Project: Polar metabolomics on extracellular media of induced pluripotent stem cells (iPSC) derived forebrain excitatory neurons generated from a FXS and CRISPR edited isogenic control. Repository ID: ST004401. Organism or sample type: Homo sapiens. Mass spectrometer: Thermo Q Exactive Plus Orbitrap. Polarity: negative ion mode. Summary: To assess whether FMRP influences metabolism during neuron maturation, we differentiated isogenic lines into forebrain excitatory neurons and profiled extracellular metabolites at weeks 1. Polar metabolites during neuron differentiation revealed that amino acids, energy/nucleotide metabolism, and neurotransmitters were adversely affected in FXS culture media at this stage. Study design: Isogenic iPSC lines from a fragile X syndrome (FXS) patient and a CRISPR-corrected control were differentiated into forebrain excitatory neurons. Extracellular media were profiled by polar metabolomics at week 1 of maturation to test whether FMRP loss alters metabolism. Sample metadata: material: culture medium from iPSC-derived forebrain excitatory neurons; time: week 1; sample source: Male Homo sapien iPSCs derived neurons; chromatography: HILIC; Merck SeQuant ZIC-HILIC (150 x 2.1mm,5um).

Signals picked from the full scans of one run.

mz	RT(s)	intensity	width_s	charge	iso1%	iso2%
122.054	330	6.1e4	26	-	-	-
135.038	330	5.8e4	11	-	-	-
131.060	330	5.7e4	11	-	-	-
126.055	330	5.6e4	29	-	-	-
214.109	330	5.6e4	17	-	-	-
109.051	330	5.4e4	9	-	-	-
217.084	330	5.3e4	14	-	-	-
174.041	330	5.3e4	16	-	-	-
106.048	330	5.2e4	14	-	-	-
137.071	330	5.1e4	11	-	-	-
126.019	330	5.0e4	10	-	-	-
76.987	330	5.0e4	6	-	-	-
176.065	330	4.8e4	20	-	-	-
206.068	330	4.8e4	9	-	-	-
96.976	330	4.7e4	22	-	-	-
215.057	330	4.6e4	26	-	-	-
151.070	330	4.2e4	10	-	-	-
121.003	330	4.1e4	10	-	-	-
216.052	330	3.9e4	7	-	-	-
127.014	330	3.8e4	11	-	-	-
174.030	330	3.6e4	7	-	-	-
286.106	330	3.6e4	4	-	-	-
242.115	330	3.0e4	7	-	-	-
229.084	330	1.2e5	16	-	-	-
411.057	330	8.2e4	6	1	16	-
260.115	330	3.1e4	6	-	-	-
419.043	330	3.0e4	6	-	-	-
94.003	331	2.0e5	11	-	-	-
117.020	331	2.0e5	16	-	-	-
166.061	331	1.8e5	40	-	-	-
165.077	331	1.7e5	19	-	-	-
164.082	331	1.6e5	30	-	-	-
122.071	331	1.4e5	16	-	-	-
98.035	331	1.3e5	30	-	-	-
115.014	331	1.2e5	11	-	-	-
115.050	331	9.5e4	36	-	-	-
97.003	331	9.1e4	11	-	-	-
141.066	331	8.4e4	10	-	-	-
164.065	331	7.1e4	9	-	-	-
123.030	331	7.0e4	16	-	-	-
757.254	331	6.5e4	9	-	-	-
84.019	331	6.5e4	26	-	-	-
149.082	331	5.9e4	26	-	-	-
186.066	331	5.7e4	17	-	-	-
107.060	331	5.5e4	16	-	-	-
164.057	331	5.3e4	17	-	-	-
123.066	331	5.1e4	30	-	-	-
124.014	331	4.5e4	6	-	-	-
241.072	331	4.5e4	3	-	-	-
188.065	331	3.4e4	7	-	-	-
258.111	331	2.8e4	7	-	-	-
79.955	333	1.9e5	6	-	-	-
170.046	333	1.0e5	20	-	-	-
130.082	333	8.7e4	6	-	-	-
146.046	333	7.7e4	21	-	-	-
168.041	333	6.1e4	10	-	-	-
112.050	333	5.3e4	16	-	-	-
337.017	333	5.2e4	9	-	-	-
152.082	333	3.9e4	10	-	-	-
513.146	333	3.1e4	6	-	-	-
176.093	334	6.1e4	10	-	-	-
242.068	334	5.3e4	13	-	-	-
72.008	334	5.0e4	14	-	-	-
94.037	334	4.9e4	7	-	-	-
236.079	334	3.4e4	7	-	-	-
291.111	334	3.1e4	4	-	-	-
139.061	336	4.5e4	11	-	-	-
446.172	337	3.7e4	6	-	-	-
238.107	338	9.3e4	6	-	-	-
237.058	340	1.4e5	10	-	-	-
94.971	340	7.0e4	6	-	-	-
449.183	340	5.1e4	13	-	-	-
93.970	341	1.3e5	7	-	-	-
293.049	343	1.3e5	15	-	-	-
434.172	343	2.0e5	14	1	26	-
130.071	344	2.3e5	8	-	-	-
713.291	344	1.6e5	8	-	-	-
235.327	344	6.7e4	8	-	-	-
299.092	345	1.6e5	14	-	-	-
130.095	347	2.5e5	13	-	-	-
93.970	347	1.2e5	6	-	-	-
228.089	347	2.4e5	6	-	-	-
243.100	347	1.7e5	10	-	-	-
251.105	347	1.5e5	4	-	-	-
255.100	347	1.4e5	6	-	-	-
169.051	348	2.0e5	6	-	-	-
191.093	348	1.8e5	11	-	-	-
230.104	348	1.8e5	6	-	-	-
165.077	348	1.5e5	66	-	-	-
139.050	348	1.5e5	10	-	-	-
224.094	348	1.5e5	11	-	-	-
222.078	348	1.3e5	4	-	-	-
110.043	348	1.3e5	6	-	-	-
229.084	348	1.3e5	10	-	-	-
140.985	348	1.3e5	17	-	-	-
94.040	348	1.3e5	6	-	-	-
241.084	348	1.2e5	11	-	-	-
97.162	348	1.1e5	13	-	-	-
226.073	348	1.1e5	6	-	-	-
236.079	348	9.1e4	4	-	-	-
